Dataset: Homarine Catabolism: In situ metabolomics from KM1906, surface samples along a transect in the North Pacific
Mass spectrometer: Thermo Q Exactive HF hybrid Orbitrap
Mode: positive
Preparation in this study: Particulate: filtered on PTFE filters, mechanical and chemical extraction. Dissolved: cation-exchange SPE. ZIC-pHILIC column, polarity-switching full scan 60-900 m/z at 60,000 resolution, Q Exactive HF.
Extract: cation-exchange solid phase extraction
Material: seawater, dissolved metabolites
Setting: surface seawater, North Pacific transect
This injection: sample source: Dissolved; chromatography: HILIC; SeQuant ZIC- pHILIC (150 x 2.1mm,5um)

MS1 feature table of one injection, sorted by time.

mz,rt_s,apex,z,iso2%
113.046,1257,1.5e4,-,-
89.060,1258,1.5e4,-,-
124.041,1259,2.0e4,-,-
274.936,1259,1.9e4,-,-
462.147,1259,1.8e4,-,-
192.138,1259,1.5e4,-,-
108.056,1259,1.5e4,-,-
199.169,1260,4.0e4,-,-
335.978,1261,2.0e4,-,-
195.122,1262,1.6e4,-,-
72.045,1263,1.9e4,-,-
414.836,1264,1.6e4,-,-
230.085,1266,3.2e4,-,-
232.114,1266,1.7e4,-,-
149.117,1266,1.6e4,-,-
125.038,1267,3.0e4,-,-
336.860,1267,2.5e4,-,-
123.081,1267,1.8e4,-,-
398.913,1267,1.7e4,-,-
167.154,1268,1.8e4,-,-
93.070,1268,1.8e4,-,-
259.916,1269,2.5e4,-,-
212.165,1269,2.1e4,-,-
172.116,1269,2.0e4,-,-
81.070,1269,1.7e4,-,-
156.077,1271,1.8e4,-,-
537.166,1271,1.5e4,-,-
299.943,1271,1.5e4,-,-
280.911,1271,1.5e4,-,-
77.039,1272,4.8e4,-,-
181.939,1272,2.6e4,-,-
261.121,1272,1.7e4,-,-
110.060,1273,2.0e4,-,-
212.212,1273,1.9e4,-,-
214.905,1273,1.7e4,-,-
179.064,1273,1.5e4,-,-
200.968,1274,1.5e4,-,-
95.019,1275,3.4e4,-,-
218.984,1275,1.8e4,-,-
84.045,1275,1.6e4,-,-
252.144,1275,1.5e4,-,-
300.928,1275,1.5e4,-,-
170.118,1277,1.9e4,-,-
383.876,1277,1.7e4,-,-
178.123,1277,1.6e4,-,-
157.086,1277,1.5e4,-,-
180.940,1279,1.6e4,-,-
195.122,1279,1.5e4,-,-
213.160,1280,2.0e4,-,-
125.107,1281,1.7e4,-,-
153.127,1282,1.6e4,-,-
242.914,1283,1.6e4,-,-
323.910,1285,1.6e4,-,-
123.081,1285,1.6e4,-,-
266.915,1285,1.5e4,-,-
412.888,1286,1.6e4,-,-
124.041,1287,2.2e4,-,-
210.930,1287,1.7e4,-,-
353.905,1287,1.5e4,-,-
227.245,1288,1.7e4,-,-
218.895,1289,1.6e4,-,-
421.873,1290,1.5e4,-,-
104.107,1291,1.6e4,-,-
230.140,1291,1.5e4,-,-
109.076,1292,1.8e4,-,-
135.066,1292,1.6e4,-,-
258.916,1293,1.8e4,-,-
171.959,1293,1.5e4,-,-
227.242,1293,1.5e4,-,-
358.918,1294,1.8e4,-,-
536.863,1295,2.2e4,-,-
398.913,1295,1.5e4,-,-
113.071,1296,4.1e4,-,-
210.196,1296,1.6e4,-,-
111.044,1296,1.6e4,-,-
218.984,1298,1.6e4,-,-
124.041,1300,2.2e4,-,-
362.928,1302,2.1e4,-,-
82.014,1302,1.7e4,-,-
258.916,1302,1.5e4,-,-
97.051,1304,1.8e4,-,-
292.908,1304,1.6e4,-,-
213.278,1305,1.9e4,-,-
173.081,1305,1.6e4,-,-
232.114,1306,1.6e4,-,-
126.091,1306,1.5e4,-,-
111.039,1306,1.5e4,-,-
122.071,1306,4.4e4,-,-
213.077,1306,1.8e4,-,-
228.105,1307,2.0e4,-,-
76.059,1307,1.7e4,-,-
211.062,1308,1.7e4,-,-
380.858,1308,1.6e4,-,-
230.065,1309,3.8e4,-,-
129.066,1309,1.7e4,-,-
404.859,1310,1.7e4,-,-
91.030,1310,1.6e4,-,-
96.053,1313,3.6e4,-,-
